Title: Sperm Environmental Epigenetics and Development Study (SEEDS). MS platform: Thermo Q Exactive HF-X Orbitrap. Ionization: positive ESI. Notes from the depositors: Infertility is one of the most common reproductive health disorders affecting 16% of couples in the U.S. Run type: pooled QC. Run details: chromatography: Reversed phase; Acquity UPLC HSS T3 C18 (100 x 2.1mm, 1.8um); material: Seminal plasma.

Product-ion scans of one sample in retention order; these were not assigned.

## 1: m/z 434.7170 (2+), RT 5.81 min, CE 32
72.0808	1.000
84.0444	0.410
84.0807	0.860
86.0962	0.643
87.0553	0.354
101.0711	0.151
102.0555	0.143
129.1021	0.554
133.0611	0.241
185.1646	0.191
291.1367	0.119
355.6603	0.126
369.6540	0.196
427.2160	0.196
427.4158	0.167
430.6217	0.285
430.8177	0.356
431.0146	0.230

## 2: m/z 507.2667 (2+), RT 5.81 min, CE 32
72.0807	0.083
84.0809	0.153
86.0965	0.469
88.0396	0.071
110.0715	0.660
129.1025	0.259
141.1019	0.087
156.1022	0.085
183.1127	0.085
201.1236	1.000
229.1189	0.204
266.1611	0.149
344.1426	0.117
349.2043	0.078
486.2629	0.092
498.2553	0.076
507.2681	0.745
785.4089	0.102

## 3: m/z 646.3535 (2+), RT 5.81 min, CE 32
101.0709	0.139
110.0715	1.000
129.1022	0.206
156.0769	0.594
185.1641	0.072
201.1236	0.491
229.1187	0.076
251.1506	0.070
269.1617	0.063
640.9954	0.076
642.1071	0.087
642.3425	0.074
646.3480	0.738
734.7180	0.077
747.4040	0.072
772.4103	0.092
785.4263	0.134
785.7631	0.151

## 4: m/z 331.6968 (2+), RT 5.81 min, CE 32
70.0655	0.187
110.0708	0.158
112.0876	0.122
156.0763	0.142
156.5929	0.113
175.1189	0.327
185.0978	0.081
188.1517	0.060
215.6609	0.080
302.7657	0.063
304.6862	0.101
312.1776	0.295
313.1761	0.077
313.6865	0.646
314.1872	0.253
322.6919	1.000
323.1906	0.350
331.6955	0.622

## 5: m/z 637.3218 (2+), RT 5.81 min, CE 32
101.0708	0.113
102.0553	0.064
110.0715	1.000
129.1025	0.191
136.0756	0.169
147.0771	0.059
185.1656	0.071
209.1401	0.096
237.1253	0.203
266.1623	0.105
402.1779	0.081
585.0751	0.091
585.2564	0.096
633.3106	0.063
634.5046	0.061
637.3157	0.401
731.3499	0.080
763.6688	0.064

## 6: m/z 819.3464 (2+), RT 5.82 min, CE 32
129.1021	0.126
130.0494	0.065
147.0764	0.070
156.0760	0.039
187.0712	0.049
195.0854	0.041
204.0914	0.038
256.1452	0.056
284.1372	0.039
633.2750	0.049
676.3221	0.048
706.8589	0.037
747.1253	0.077
747.3679	0.069
747.6269	0.043
819.3428	1.000
962.3612	0.061
977.3989	0.042

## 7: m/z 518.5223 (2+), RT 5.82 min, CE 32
72.0810	0.169
84.0447	0.438
84.0811	0.212
86.0964	0.605
87.0557	0.074
88.0390	0.122
101.0708	0.147
110.0715	1.000
111.0740	0.099
129.1021	0.276
130.0501	0.096
156.0771	0.559
158.0914	0.097
201.1237	0.529
202.1256	0.118
269.1630	0.074
585.5703	0.159
589.8218	0.085

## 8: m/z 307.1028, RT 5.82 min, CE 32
100.9437	0.025
112.0980	0.021
154.1210	0.025
158.0199	0.055
160.0342	0.042
215.8073	0.027
216.0477	0.309
246.7813	0.026
302.7744	0.034
307.1026	1.000

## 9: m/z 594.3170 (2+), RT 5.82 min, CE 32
84.0444	0.441
84.0809	0.196
101.0711	0.333
110.0714	0.839
120.0809	1.000
126.0547	0.345
129.1025	0.274
154.0497	0.269
171.0763	0.261
189.0870	0.728
190.0895	0.166
216.0981	0.194
217.0806	0.593
235.1184	0.194
708.3404	0.283
781.3912	0.188
781.8774	0.718
782.3652	0.295

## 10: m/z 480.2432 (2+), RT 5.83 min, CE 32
72.0809	0.549
84.0441	0.167
84.0809	0.377
86.0964	0.188
88.0393	0.158
110.0712	0.182
127.0875	0.127
129.1024	0.340
141.1020	0.182
169.0973	0.185
186.1237	1.000
214.1187	0.331
457.7678	0.397
458.2726	0.137
462.2589	0.135
532.2732	0.463
647.3004	0.220
746.3691	0.414

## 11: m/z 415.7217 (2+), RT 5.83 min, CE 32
72.0810	0.271
84.0444	0.129
84.0812	0.132
84.7863	0.087
86.0968	0.293
88.0398	0.104
110.0718	0.262
113.9385	0.087
129.1021	0.161
147.1147	0.092
156.0779	0.118
184.0736	1.000
185.0773	0.315
186.1259	0.334
302.7983	0.135
403.2302	0.218
404.2038	0.104
617.3415	0.162

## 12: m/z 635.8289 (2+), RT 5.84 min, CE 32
101.0712	0.201
102.0554	0.109
110.0714	1.000
129.1019	0.801
130.0489	0.160
131.1173	0.142
136.0753	0.098
147.0763	0.252
156.0770	0.101
185.1650	0.196
201.1254	0.128
212.1041	0.113
627.3063	0.130
721.3461	0.115
770.3770	0.168
776.3964	0.159
976.4309	0.104
1084.1284	0.096

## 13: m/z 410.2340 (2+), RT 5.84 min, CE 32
84.0446	0.040
84.0809	0.396
110.0715	0.105
129.1023	0.233
130.0865	0.080
136.0759	0.071
147.1133	0.066
195.0852	0.047
240.1345	0.027
315.1957	0.035
332.1933	0.026
401.2324	0.036
410.2346	1.000
442.2704	0.070
460.2814	0.156
461.2828	0.030
527.2864	0.032
545.2962	0.048

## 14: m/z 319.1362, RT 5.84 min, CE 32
261.1309	0.124
319.1362	1.000

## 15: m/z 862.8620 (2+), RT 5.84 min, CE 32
129.1024	0.099
187.0714	0.027
195.0873	0.027
216.0972	0.030
217.0794	0.037
256.1446	0.041
274.0999	0.026
338.1367	0.029
439.1537	0.025
633.2802	0.051
661.2709	0.048
763.3603	0.039
847.3444	0.039
854.3406	0.041
862.8492	1.000
962.3683	0.056
1033.3988	0.033
1064.4446	0.028

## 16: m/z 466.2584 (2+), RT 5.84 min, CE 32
72.0809	0.260
74.0601	0.333
84.0445	0.186
86.0964	0.144
102.0550	0.156
129.1023	0.361
140.0707	0.313
147.1129	0.156
168.0654	0.198
185.0921	0.165
203.1027	1.000
215.1394	0.190
231.0977	0.716
243.1348	0.216
261.1557	0.382
360.2246	0.245
459.2950	0.155
701.4201	0.397

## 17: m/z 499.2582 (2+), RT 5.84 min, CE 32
72.0809	0.261
84.0446	0.691
84.0807	0.319
86.0964	0.746
110.0715	1.000
129.0665	0.375
129.1021	0.469
136.0757	0.908
156.0767	0.375
201.1234	0.322
240.0929	0.239
279.0977	0.133
455.2570	0.254
455.5847	0.155
531.2921	0.199
589.3167	0.131
682.3777	0.251
682.8640	0.130

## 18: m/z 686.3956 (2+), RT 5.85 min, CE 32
101.0713	0.418
110.0715	1.000
129.1023	0.938
130.0502	0.487
147.0765	0.532
185.1654	0.514
614.9763	0.309
615.3077	0.226
643.9910	0.779
644.3279	0.729
680.3450	0.265
680.6826	0.458
681.0145	0.556
681.3222	0.307
921.9518	0.268
954.4854	0.311
954.9838	0.218
1018.5203	0.389

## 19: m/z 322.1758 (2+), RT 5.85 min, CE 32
50.6392	0.105
84.0567	0.105
96.6058	0.096
108.2573	0.105
110.0714	1.000
156.0766	0.746
185.0940	0.108
208.8790	0.114
247.1032	0.332
275.1261	0.635
293.1323	0.250
304.1654	0.972
304.6655	0.407
308.9302	0.101
313.1694	0.645
313.6689	0.284
315.1962	0.217

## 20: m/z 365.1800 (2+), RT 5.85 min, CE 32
70.0289	0.159
70.0653	1.000
112.0865	0.054
115.0866	0.046
229.1551	0.208
255.1084	0.050
291.1182	0.085
299.6340	0.114
342.1786	0.072
365.1825	0.053
386.1701	0.063
387.1636	0.114
473.2113	0.062
484.1782	0.099
501.2057	0.321
502.2074	0.061

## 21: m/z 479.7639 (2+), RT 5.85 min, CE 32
70.0654	0.185
72.0808	0.535
84.0445	0.253
84.0809	1.000
86.0962	0.291
110.0713	0.668
129.1022	0.452
141.1030	0.167
186.1238	0.700
187.1077	0.313
214.1203	0.198
441.2410	0.172
441.5731	0.217
473.5747	0.205
473.9097	0.205
532.2681	0.303
543.7645	0.236
746.3585	0.325

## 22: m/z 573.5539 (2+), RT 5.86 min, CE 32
84.0446	0.529
84.0811	0.290
86.0964	0.550
88.0397	0.108
93.0453	0.104
101.0709	0.156
102.0545	0.103
110.0719	1.000
129.1030	0.334
130.0500	0.370
136.0751	0.141
147.0764	0.402
185.1643	0.097
186.1269	0.094
201.1235	0.354
215.7812	0.096
302.8366	0.087
559.6357	0.100

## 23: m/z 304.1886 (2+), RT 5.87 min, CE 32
60.0810	0.108
85.0285	1.000
97.1015	0.054
125.0964	0.169
143.1065	0.046
144.1015	0.040
227.1279	0.401

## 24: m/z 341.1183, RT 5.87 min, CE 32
72.0807	0.031
84.0435	0.020
110.0706	0.036
239.0892	0.024
239.1503	0.063
301.1250	0.028
302.7869	0.028
341.1165	1.000

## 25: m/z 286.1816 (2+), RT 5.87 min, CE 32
70.0652	0.300
72.0808	0.053
86.0964	0.143
116.0706	1.000
138.0520	0.044
143.1180	0.350
171.1124	0.092
188.0681	0.165
189.0713	0.272
203.1036	0.060
239.1503	0.131
256.1765	0.103
277.1795	0.040
369.2609	0.095

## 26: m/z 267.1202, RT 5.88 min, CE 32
120.0814	0.059
134.1257	0.035
183.0978	0.042
267.1211	1.000

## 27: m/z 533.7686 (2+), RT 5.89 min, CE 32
74.0601	0.221
84.0445	0.432
84.0808	0.480
86.0964	1.000
101.0717	0.218
102.0542	0.201
110.0715	0.924
129.1024	0.489
130.0503	0.363
140.0715	0.105
147.0769	0.318
185.1653	0.385
468.7488	0.158
469.2468	0.153
533.7635	0.328
633.6604	0.190
633.9883	0.280
634.3204	0.134

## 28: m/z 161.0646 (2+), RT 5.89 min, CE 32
56.9651	0.058
84.9598	0.349
96.9377	0.070
103.9392	0.042
104.0302	0.038
114.9484	0.035
117.0383	0.173
126.0444	0.051
132.9564	0.054
133.0171	0.082
139.0517	0.546
139.5536	0.052
145.0183	0.037
146.9927	0.042
159.0154	0.036
161.0646	1.000
163.0275	0.034
189.0445	0.043

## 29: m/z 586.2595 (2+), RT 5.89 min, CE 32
86.0965	0.143
110.0715	0.212
141.1024	0.047
156.1017	0.058
175.1190	0.116
201.1235	0.450
229.1182	0.050
253.0932	0.075
357.6691	0.058
462.2465	0.127
472.2047	0.108
528.7476	0.046
577.2680	0.120
577.7473	0.072
578.2574	0.047
586.2610	1.000
714.3322	0.093
943.4034	0.072

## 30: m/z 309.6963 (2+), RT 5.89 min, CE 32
84.0808	0.222
110.0715	0.496
130.0863	0.059
156.0768	0.064
256.1855	0.096
256.6873	0.036
264.1826	0.118
278.1810	0.193
278.6813	0.067
286.6943	0.055
287.1870	0.076
300.6910	0.140
301.1947	0.045
309.6967	1.000
334.2372	0.119
436.3070	0.076
463.3122	0.047
481.3293	0.121
